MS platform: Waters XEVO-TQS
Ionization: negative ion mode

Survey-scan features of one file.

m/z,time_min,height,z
325.473,0.62,2.0e7,-
338.725,0.62,1.6e7,-
255.502,0.70,1.3e8,-
255.438,0.70,1.3e8,-
255.374,0.70,1.3e8,-
255.310,0.70,1.3e8,-
255.246,0.70,1.3e8,-
255.182,0.70,1.3e8,-
255.118,0.70,1.3e8,-
255.054,0.70,1.3e8,-
254.670,0.70,1.3e8,-
254.734,0.70,1.3e8,-
254.798,0.70,1.3e8,-
254.862,0.70,1.3e8,-
254.926,0.70,1.3e8,-
254.990,0.70,1.3e8,-
255.566,0.70,1.3e8,-
254.606,0.70,1.2e8,-
255.630,0.70,1.1e8,-
227.206,0.70,8.4e7,-
256.142,0.70,8.2e7,-
256.078,0.70,7.9e7,-
256.206,0.70,7.7e7,-
256.334,0.70,7.3e7,-
256.398,0.70,7.2e7,-
227.462,0.70,6.5e7,-
256.462,0.70,5.9e7,-
254.542,0.70,5.6e7,-
256.590,0.70,2.9e7,-
121.058,0.70,2.8e7,-
121.122,0.70,2.6e7,-
120.738,0.70,2.4e7,-
296.986,0.70,2.0e7,-
256.655,0.70,1.9e7,-
296.922,0.70,1.8e7,-
297.114,0.70,1.7e7,-
297.242,0.70,1.7e7,-
297.050,0.70,1.6e7,-
297.306,0.70,1.5e7,-
297.370,0.70,1.4e7,-
217.091,0.75,4.1e7,-
212.737,0.75,3.4e7,-
214.850,0.75,3.3e7,-
212.929,0.75,3.2e7,-
212.993,0.75,3.0e7,-
212.801,0.75,2.9e7,-
212.673,0.75,2.7e7,-
212.545,0.75,2.4e7,-
216.450,0.75,2.1e7,-
212.417,0.75,2.0e7,-
204.030,0.79,3.7e7,-
203.646,0.79,3.6e7,-
214.914,0.79,3.4e7,-
203.454,0.79,3.1e7,-
212.609,0.79,2.6e7,-
213.057,0.79,2.2e7,-
213.121,0.79,1.8e7,-
204.095,0.84,2.9e7,-
206.079,0.84,2.7e7,-
205.823,0.90,4.1e7,-
205.951,0.90,3.7e7,-
203.902,0.90,3.6e7,-
203.710,0.90,3.6e7,-
205.631,0.90,3.6e7,-
205.695,0.90,3.6e7,-
205.887,0.90,3.5e7,-
203.582,0.90,3.4e7,-
206.015,0.90,3.3e7,-
214.658,0.90,3.2e7,-
203.390,0.90,2.9e7,-
205.439,0.90,2.4e7,-
214.466,0.90,2.1e7,-
214.402,0.90,1.9e7,-
312.542,0.90,1.5e7,-
205.311,0.90,1.4e7,-
314.590,0.90,1.3e7,-
312.862,0.90,1.3e7,-
283.158,0.94,4.1e7,-
283.094,0.94,4.1e7,-
203.838,0.94,3.9e7,-
203.774,0.94,3.9e7,-
283.286,0.94,3.8e7,-
283.030,0.94,3.7e7,-
255.246,0.94,3.7e7,-
282.966,0.94,3.7e7,-
254.990,0.94,3.6e7,-
255.182,0.94,3.5e7,-
205.759,0.94,3.5e7,-
283.222,0.94,3.5e7,-
282.838,0.94,3.4e7,-
254.926,0.94,3.3e7,-
255.310,0.94,3.3e7,-
255.118,0.94,3.3e7,-
255.054,0.94,3.3e7,-
203.518,0.94,3.2e7,-
282.774,0.94,3.0e7,-
283.350,0.94,3.0e7,-
205.567,0.94,2.9e7,-
282.710,0.94,2.9e7,-
205.503,0.94,2.8e7,-
